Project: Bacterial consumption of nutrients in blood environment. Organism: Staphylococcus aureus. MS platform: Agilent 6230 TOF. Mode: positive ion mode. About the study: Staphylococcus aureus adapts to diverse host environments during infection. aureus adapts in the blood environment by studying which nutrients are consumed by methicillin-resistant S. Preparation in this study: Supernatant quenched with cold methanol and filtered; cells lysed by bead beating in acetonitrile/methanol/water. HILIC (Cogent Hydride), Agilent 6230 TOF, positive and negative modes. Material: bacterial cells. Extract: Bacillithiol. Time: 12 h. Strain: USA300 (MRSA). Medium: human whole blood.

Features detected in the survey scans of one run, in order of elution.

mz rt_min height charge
337.053 21.88 1.2e4 -
92.067 21.89 1.7e4 -
297.151 21.91 1.4e4 -
241.096 21.93 3.7e4 -
279.125 21.93 1.5e4 -
273.083 21.93 1.1e4 -
104.061 21.93 1.0e4 -
270.114 21.94 1.4e4 -
281.132 21.96 1.5e4 -
192.072 21.96 1.4e4 -
252.989 21.96 9.3e3 -
115.552 21.96 7.7e3 -
182.095 21.98 2.0e4 -
323.154 22.01 1.1e4 -
276.089 22.01 9.2e3 -
200.054 22.03 1.3e4 -
223.103 22.04 2.3e4 -
200.007 22.04 1.6e4 -
321.027 22.04 8.4e3 -
246.123 22.06 1.5e4 -
327.136 22.06 1.5e4 -
199.085 22.06 1.2e4 -
189.061 22.06 9.4e3 -
321.031 22.06 8.2e3 -
158.012 22.06 8.1e3 -
279.129 22.08 1.5e4 -
277.126 22.08 1.3e4 -
199.082 22.08 1.2e4 -
234.113 22.09 1.5e4 -
216.085 22.09 9.0e3 -
232.106 22.11 1.7e4 -
200.029 22.11 1.6e4 -
212.107 22.11 8.7e3 -
154.070 22.11 7.9e3 -
295.208 22.13 2.0e4 -
278.201 22.13 1.6e4 -
337.052 22.13 1.2e4 -
316.977 22.13 8.7e3 -
185.598 22.16 1.2e4 -
325.157 22.16 1.0e4 -
229.055 22.18 1.9e4 -
273.079 22.19 1.0e4 -
147.002 22.21 8.6e3 -
147.005 22.23 8.1e3 -
159.012 22.24 2.2e4 -
206.153 22.24 8.8e3 -
295.206 22.26 2.1e4 -
322.189 22.26 1.6e4 -
291.107 22.28 1.1e4 -
276.992 22.28 8.5e3 -
205.060 22.29 1.8e4 -
235.112 22.29 1.7e4 -
254.116 22.29 1.0e4 -
312.152 22.31 1.2e4 -
322.185 22.33 1.5e4 -
279.127 22.33 1.4e4 -
329.158 22.33 9.2e3 -
266.111 22.33 8.7e3 -
172.088 22.34 1.2e4 -
352.955 22.34 1.1e4 -
219.057 22.34 1.0e4 -
248.091 22.36 1.4e4 -
206.136 22.36 8.9e3 -
224.106 22.36 8.9e3 -
277.130 22.39 1.3e4 -
345.016 22.39 7.9e3 -
296.159 22.41 1.0e4 -
200.032 22.43 1.5e4 -
272.098 22.43 1.3e4 -
279.130 22.44 1.5e4 -
305.119 22.44 1.2e4 -
233.082 22.46 1.7e4 -
56.975 22.46 1.6e4 -
115.081 22.46 1.5e4 -
262.100 22.46 1.4e4 -
272.967 22.46 1.0e4 -
219.054 22.46 8.2e3 -
171.088 22.48 2.1e4 -
276.086 22.48 1.0e4 -
154.072 22.49 8.0e3 -
113.049 22.51 9.4e3 -
295.208 22.53 2.1e4 -
279.124 22.54 1.6e4 -
327.139 22.54 1.5e4 -
297.150 22.54 1.4e4 -
273.085 22.56 1.2e4 -
224.105 22.56 8.7e3 -
228.096 22.58 2.8e4 -
246.068 22.59 2.4e4 -
232.102 22.59 1.6e4 -
170.074 22.59 1.5e4 -
278.214 22.59 1.4e4 -
270.119 22.59 1.3e4 -
240.128 22.59 1.1e4 -
189.064 22.59 8.7e3 -
192.073 22.63 1.4e4 -
216.086 22.63 1.0e4 -
252.988 22.64 9.0e3 -
215.116 22.66 2.7e4 -
266.109 22.68 9.0e3 -
